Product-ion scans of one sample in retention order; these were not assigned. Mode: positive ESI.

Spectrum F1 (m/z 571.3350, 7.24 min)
++ 5-25%: 80.053, 87.043, 89.064, 91.058, 93.068, 102.074, 111.069, 124.080, 124.089, 131.073, 146.095, 147.078, 155.097, 165.084, 175.118, 193.118, 199.121, 209.113, 221.136, 221.149, 239.111, 243.923, 265.170, 283.185, 322.118, 329.152, 353.222, 363.047, 391.289, 455.155, 543.116
+++ 25-60%: 89.059
++++ >60%: 121.064, 133.087, 165.094, 177.113

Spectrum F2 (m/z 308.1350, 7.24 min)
+++ 25-60%: 91.061, 105.077, 125.061, 169.106, 197.084, 208.114, 209.119, 210.105, 211.099, 211.110, 219.102, 221.125, 222.113, 222.132, 225.135, 233.088, 234.131, 235.111, 235.127, 236.128, 238.124, 247.103, 250.131, 251.069, 260.109, 262.161, 263.136, 266.190, 275.124, 275.136, 281.124
++++ >60%: 220.112, 233.113, 235.097, 235.142, 248.140

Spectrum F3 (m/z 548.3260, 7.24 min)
+++ 25-60%: 99.985, 100.092, 100.106, 102.056, 121.107, 149.035, 164.116, 165.093, 185.090, 221.105, 221.169, 228.124, 268.181, 275.131, 279.182, 292.182, 293.141, 301.852, 310.168, 324.256, 365.124, 367.660, 407.056, 413.213, 424.120, 433.291, 461.250, 475.240, 489.214, 506.399, 506.806, 508.222
++++ >60%: 241.121, 405.291, 477.215, 498.787

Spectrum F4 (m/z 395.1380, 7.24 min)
+ <5%: 115.057, 267.143, 306.225
++ 5-25%: 186.105, 223.137, 269.125, 279.172, 292.180, 336.160, 353.173, 355.186, 378.299
+++ 25-60%: 378.277
++++ >60%: 354.177

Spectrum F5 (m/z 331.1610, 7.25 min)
++ 5-25%: 129.072, 139.051, 143.051, 143.083, 157.105, 161.064, 169.105, 170.067, 172.122, 173.058, 175.079, 179.090, 181.110, 183.118, 189.090, 201.089, 206.086, 209.104, 215.111, 217.124, 219.103, 227.109, 229.133, 233.123, 253.157, 265.161, 283.167, 283.179, 295.172, 302.184, 313.182
+++ 25-60%: 169.065, 187.078, 205.088
++++ >60%: 245.117, 301.179

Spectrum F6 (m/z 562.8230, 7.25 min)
++ 5-25%: 89.059, 117.097, 121.071, 133.084, 150.028, 165.091, 168.106, 177.118, 209.120, 211.115, 219.131, 235.113, 294.035, 296.211, 301.206, 333.137, 333.188, 347.072, 369.230, 388.160, 399.111, 447.237, 516.318, 518.114, 523.264, 546.336, 546.369, 552.732, 560.902, 562.824
+++ 25-60%: 149.026, 201.120, 219.112, 357.162, 529.271
++++ >60%: 401.217

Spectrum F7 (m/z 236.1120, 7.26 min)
+ <5%: 117.070, 162.057, 195.120, 205.089
++ 5-25%: 177.076, 192.085, 193.102, 194.101, 206.095, 207.077, 207.109, 208.105, 219.078, 220.111, 220.120, 222.113, 222.123
+++ 25-60%: 221.113
++++ >60%: 221.124

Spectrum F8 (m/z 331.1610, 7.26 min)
++ 5-25%: 91.052, 95.087, 129.065, 129.073, 141.070, 141.079, 143.055, 143.086, 155.090, 168.102, 173.053, 183.082, 183.114, 187.077, 188.080, 189.085, 191.085, 195.118, 198.111, 201.096, 205.098, 209.104, 215.108, 219.103, 227.109, 233.125, 241.127, 247.148, 283.168, 285.200, 295.174, 302.184
++++ >60%: 169.067, 205.085, 245.118, 301.181

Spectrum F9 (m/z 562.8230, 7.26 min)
+ <5%: 93.066, 235.021, 238.009, 262.051, 379.196, 452.232, 474.286, 526.312
++ 5-25%: 89.058, 207.063, 209.119, 253.124, 297.147, 306.138, 353.176, 384.177, 401.233, 471.175, 495.241, 498.291, 499.841, 523.272, 529.267, 535.275, 546.219, 550.406
+++ 25-60%: 401.212
++++ >60%: 201.112

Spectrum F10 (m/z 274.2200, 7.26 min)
+++ 25-60%: 70.069, 91.053, 91.062, 105.070, 107.045, 123.123, 126.984, 127.036, 133.098, 147.048, 148.091, 149.108, 155.069, 159.081, 177.153, 181.089, 182.097, 183.064, 188.069, 188.148, 190.083, 204.142, 216.145, 218.188, 225.038, 228.115, 245.226, 256.262, 260.141, 267.114
++++ >60%: 119.096, 160.114, 173.128, 176.152, 259.141, 259.234

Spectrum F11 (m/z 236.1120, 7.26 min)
+ <5%: 193.101
++ 5-25%: 180.094, 208.114, 220.111, 220.128, 221.089, 221.134, 222.118
++++ >60%: 221.121

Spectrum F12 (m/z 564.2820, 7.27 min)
+ <5%: 564.280
++ 5-25%: 111.044, 202.116, 402.222, 529.271
++++ >60%: 201.112, 401.219

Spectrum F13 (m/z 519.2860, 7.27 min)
++ 5-25%: 149.025, 175.050, 198.188, 207.062, 251.051, 257.042, 265.135, 268.146, 281.143, 294.189, 299.154, 305.164, 313.178, 343.206, 347.140, 367.154, 374.113, 380.227, 384.164, 413.164, 422.235, 501.413, 510.578
+++ 25-60%: 237.143, 242.286, 265.114, 279.144, 295.118, 315.153, 323.152, 325.655, 403.105, 413.121, 447.307, 449.930
++++ >60%: 447.295

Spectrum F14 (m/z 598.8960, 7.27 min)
++ 5-25%: 80.953, 136.090, 143.064, 144.078, 149.022, 149.030, 159.115, 171.000, 207.066, 207.079, 211.102, 255.134, 271.239, 276.131, 294.192, 349.179, 353.165, 360.130, 370.961, 387.133, 392.188, 396.310, 396.717, 448.236, 457.343, 473.276, 555.280, 558.237, 563.305
++++ >60%: 229.053

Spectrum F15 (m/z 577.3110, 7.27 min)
++ 5-25%: 103.058, 133.086, 177.120, 203.146, 207.060, 209.047, 217.122, 217.161, 232.169, 240.870, 285.130, 295.199, 297.186, 322.919, 329.668, 339.162, 354.217, 393.100, 398.715, 400.494, 408.211, 417.208, 420.198, 491.200, 495.318, 517.314, 534.402, 542.289, 547.290, 560.112
+++ 25-60%: 473.258
++++ >60%: 149.025, 577.310

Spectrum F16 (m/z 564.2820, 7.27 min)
++ 5-25%: 402.216, 529.265, 564.289
++++ >60%: 201.112, 401.218

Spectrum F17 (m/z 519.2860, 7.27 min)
++ 5-25%: 119.085, 151.055, 178.123, 207.062, 211.112, 238.124, 265.135, 279.100, 281.155, 294.191, 299.162, 305.092, 309.665, 314.107, 341.019, 345.135, 355.092, 381.020, 413.112, 413.133, 416.256, 424.227, 438.103, 441.194, 448.298, 454.340, 479.254, 501.259, 501.331, 502.359
+++ 25-60%: 235.107, 242.293, 265.125, 279.141, 469.180
++++ >60%: 447.293

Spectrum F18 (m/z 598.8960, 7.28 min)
+++ 25-60%: 113.079, 133.083, 173.135, 207.067, 217.122, 229.044, 262.211, 268.208, 280.131, 283.294, 285.128, 295.244, 305.157, 310.769, 335.194, 344.204, 350.200, 369.104, 389.127, 399.186, 433.112, 481.348, 515.240, 522.281, 545.589, 554.370, 581.202, 581.333, 582.218
++++ >60%: 229.054, 299.242

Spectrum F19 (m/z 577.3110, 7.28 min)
+++ 25-60%: 89.059, 89.065, 99.049, 102.072, 161.102, 211.111, 214.147, 221.131, 241.156, 285.163, 319.200, 347.147, 348.136, 351.138, 351.171, 355.077, 372.654, 393.120, 406.132, 413.251, 432.239, 435.110, 447.662, 447.732, 517.175, 538.263, 541.796, 544.299, 568.433
++++ >60%: 133.083, 149.029, 150.026, 155.154, 197.103, 207.063, 577.311

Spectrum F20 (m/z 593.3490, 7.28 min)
+ <5%: 83.075, 127.057, 155.109, 263.106
++ 5-25%: 83.050, 86.098, 87.041, 87.046, 89.059, 89.067, 93.068, 102.071, 122.069, 123.090, 131.069, 147.085, 149.021, 151.101, 155.099, 163.074, 167.122, 177.110, 177.120, 199.124, 207.064, 209.106, 209.116, 213.199, 221.144, 240.172, 374.670, 550.273
+++ 25-60%: 133.092, 165.092
++++ >60%: 121.066, 133.085

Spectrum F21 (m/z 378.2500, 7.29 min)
+ <5%: 214.117, 226.124, 265.893, 319.203, 322.233
++ 5-25%: 135.126, 208.117, 224.923, 226.135, 230.101, 236.160, 240.142, 276.202, 278.182, 278.190, 278.203, 279.202, 295.198, 295.206, 296.097, 297.207, 309.205, 319.195, 322.213, 323.219, 333.131, 337.178, 337.210, 338.173, 339.155, 360.266, 364.264
+++ 25-60%: 296.196, 296.211, 363.251
++++ >60%: 308.199

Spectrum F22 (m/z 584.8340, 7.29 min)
++ 5-25%: 117.067, 176.126, 229.066, 279.160, 292.245, 295.173, 372.171, 375.203, 378.202, 433.272, 463.118, 466.827, 468.062, 497.028, 499.066, 515.244, 523.307, 544.132, 563.782, 567.028, 567.164, 568.350
+++ 25-60%: 91.057, 121.064, 149.097, 177.113, 191.118, 229.081, 353.186, 483.341, 544.160, 545.156, 553.257, 567.299
++++ >60%: 89.061, 133.088

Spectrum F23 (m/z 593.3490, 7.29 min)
++ 5-25%: 87.046, 111.068, 115.081, 124.079, 124.086, 133.081, 134.092, 147.087, 149.030, 175.103, 185.133, 199.130, 207.059, 209.118, 221.134, 221.145, 221.156, 278.199, 298.184, 352.939, 353.069, 393.192, 403.248, 431.257, 445.251, 455.239, 520.286, 555.300, 593.354
+++ 25-60%: 89.059, 89.065, 155.102, 177.112
++++ >60%: 121.067, 133.088, 165.093

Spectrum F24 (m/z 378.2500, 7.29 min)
++ 5-25%: 138.056, 149.056, 181.095, 189.127, 214.132, 226.114, 278.176, 279.198, 281.185, 295.184, 295.206, 297.203, 302.095, 303.125, 309.667, 313.051, 313.185, 317.144, 319.188, 324.228, 325.220, 337.136, 338.188, 339.154, 339.203, 363.266, 364.247
+++ 25-60%: 278.192, 308.214, 322.214, 322.226, 337.176, 360.268
++++ >60%: 296.203, 308.202, 363.248

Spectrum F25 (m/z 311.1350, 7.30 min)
++ 5-25%: 169.104, 175.076, 190.061, 197.133, 208.088, 224.115, 227.106, 242.130, 251.107, 265.159, 269.119, 293.156
++++ >60%: 189.055, 223.112, 241.122

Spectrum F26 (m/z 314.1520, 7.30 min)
+++ 25-60%: 95.089, 123.119, 131.085, 143.092, 156.086, 171.078, 175.085, 181.106, 182.107, 184.091, 184.117, 193.098, 198.103, 209.133, 210.098, 210.107, 212.080, 212.118, 213.094, 218.109, 221.138, 222.101, 227.106, 241.096, 241.187, 243.099, 244.113, 250.172, 251.184, 253.134, 253.165, 263.135, 286.195
++++ >60%: 175.074, 189.093, 190.101

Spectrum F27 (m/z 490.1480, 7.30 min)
+ <5%: 133.098, 156.098, 194.052, 207.061, 263.062, 437.295
++ 5-25%: 73.027, 89.061, 133.087, 150.031, 228.169, 237.068, 237.080, 237.088, 265.102, 266.112, 281.097, 281.108, 282.107, 297.051, 473.131, 473.158
++++ >60%: 149.024, 193.052

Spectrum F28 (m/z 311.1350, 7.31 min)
+ <5%: 182.111, 195.118, 234.142, 265.160
++ 5-25%: 169.100, 175.075, 181.102, 190.060, 197.133, 208.089, 224.116, 242.127, 251.108, 269.121, 293.156
++++ >60%: 189.055, 223.112, 241.122

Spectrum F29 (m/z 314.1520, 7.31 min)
++ 5-25%: 107.084, 161.061, 161.097, 169.106, 170.103, 180.097, 190.092, 193.100, 197.103, 199.075, 203.113, 208.118, 211.110, 212.074, 212.117, 213.107, 214.099, 224.161, 226.098, 266.166, 269.159, 285.178, 286.182, 286.199
+++ 25-60%: 163.078, 171.120, 182.108, 213.092, 227.106, 228.108, 229.125, 285.196, 297.189
++++ >60%: 171.083, 175.077, 189.089

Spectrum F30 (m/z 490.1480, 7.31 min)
+ <5%: 213.070, 284.270, 288.325, 310.229, 386.090, 457.377, 457.731
++ 5-25%: 89.065, 133.086, 150.023, 207.068, 266.109, 266.120, 266.220, 285.281, 313.197, 329.118, 347.227, 405.158, 473.132
+++ 25-60%: 237.075, 281.105
++++ >60%: 149.025, 193.051

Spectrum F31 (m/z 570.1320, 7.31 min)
+++ 25-60%: 144.078, 195.126, 213.790, 242.107, 265.108, 265.120, 266.109, 278.252, 286.136, 288.096, 312.121, 362.727, 374.666, 389.185, 410.097, 436.796, 449.364, 457.781, 472.317, 496.230, 506.490, 507.099, 509.236, 534.361, 537.643, 539.173, 552.262
++++ >60%: 208.069, 421.151, 492.361

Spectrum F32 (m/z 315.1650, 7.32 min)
+ <5%: 173.066, 193.100, 211.117, 215.115, 298.189
++ 5-25%: 123.121, 143.087, 157.101, 171.078, 171.087, 171.121, 175.076, 177.057, 181.106, 185.099, 185.136, 190.096, 197.097, 199.111, 203.105, 211.108, 213.094, 213.104, 217.122, 223.115, 227.110, 241.125, 267.175, 279.175, 285.192, 286.187
+++ 25-60%: 229.124, 285.182
++++ >60%: 189.092

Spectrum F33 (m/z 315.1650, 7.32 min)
+ <5%: 156.098, 161.103, 214.099, 253.160, 255.141, 298.193
++ 5-25%: 123.121, 143.086, 157.104, 171.083, 171.119, 175.077, 185.133, 190.096, 197.096, 199.113, 201.137, 203.111, 211.105, 211.118, 213.090, 225.135, 227.111, 239.145, 267.176, 297.186
+++ 25-60%: 229.123, 285.185
++++ >60%: 189.092

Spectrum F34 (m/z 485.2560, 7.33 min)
+++ 25-60%: 117.089, 155.077, 174.062, 216.197, 225.100, 235.117, 273.797, 276.108, 279.106, 279.176, 281.132, 293.188, 299.183, 299.204, 300.184, 345.177, 356.163, 357.159, 358.155, 363.135, 385.853, 397.728, 403.173, 404.188, 404.286, 409.178, 415.145, 430.240, 439.267, 444.257, 456.264, 465.282, 468.747
++++ >60%: 197.139, 355.080, 379.261

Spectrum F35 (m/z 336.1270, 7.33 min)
+++ 25-60%: 95.088, 97.073, 98.978, 106.068, 133.103, 167.083, 181.110, 197.101, 200.117, 213.052, 215.145, 218.151, 221.144, 232.119, 237.181, 238.135, 249.090, 251.111, 251.132, 257.205, 259.071, 279.013, 286.194, 295.084, 296.161, 319.165, 319.179, 321.142, 329.207
++++ >60%: 132.097, 166.083, 199.077, 253.095, 293.155, 304.109, 308.190

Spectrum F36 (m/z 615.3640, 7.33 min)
++ 5-25%: 87.041, 93.062, 94.081, 133.094, 165.096, 166.086, 191.129, 194.153, 209.117, 229.048, 235.139, 245.048, 255.176, 265.116, 283.182, 289.143, 337.158, 373.188, 441.272, 572.315, 573.164, 575.272, 594.229
+++ 25-60%: 80.058, 89.059, 117.092, 155.097, 165.089, 177.113, 210.124, 221.138, 245.037
++++ >60%: 89.066, 121.063, 133.087, 615.367

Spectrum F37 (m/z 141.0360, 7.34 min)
+ <5%: 100.078
++ 5-25%: 116.061
++++ >60%: 115.054

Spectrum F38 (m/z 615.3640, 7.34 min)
++ 5-25%: 121.069, 131.070, 134.096, 149.105, 165.088, 183.143, 201.121, 207.105, 210.105, 229.053, 294.163, 303.135, 309.192, 313.039, 326.217, 383.200, 383.293, 454.225, 488.146, 529.173, 541.304, 597.147
+++ 25-60%: 115.085, 133.094, 149.037, 155.100, 177.114, 309.202, 433.135, 535.288, 615.363
++++ >60%: 121.063, 133.085, 209.120

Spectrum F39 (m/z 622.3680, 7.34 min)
+++ 25-60%: 165.128, 198.113, 215.091, 227.111, 279.151, 281.157, 325.140, 325.187, 336.180, 361.248, 408.202, 409.228, 413.236, 461.234, 467.352, 537.007, 541.225, 563.431, 579.357, 582.179, 586.380, 591.309, 594.316, 605.371, 609.256
++++ >60%: 229.040, 309.189, 357.188, 392.138, 399.105, 400.127, 487.180, 558.773, 559.336

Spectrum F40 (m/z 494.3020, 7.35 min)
+ <5%: 114.098, 240.089, 362.263, 364.209, 366.028, 414.122, 432.226, 485.254
++ 5-25%: 83.086, 188.108, 194.161, 205.106, 216.138, 236.169, 271.003, 280.230, 297.178, 306.234, 313.197, 332.166, 339.162, 347.119, 349.151, 352.219, 367.117, 380.205, 389.808, 394.090, 395.087, 412.162, 453.198, 459.312, 464.725, 465.736, 467.329
++++ >60%: 215.129

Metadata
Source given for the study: cover crops
Preparation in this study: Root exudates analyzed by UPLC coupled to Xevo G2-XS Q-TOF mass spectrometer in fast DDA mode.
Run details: material: root exudate
Title: CoverCrop RootExudates LCMS/MS DDA
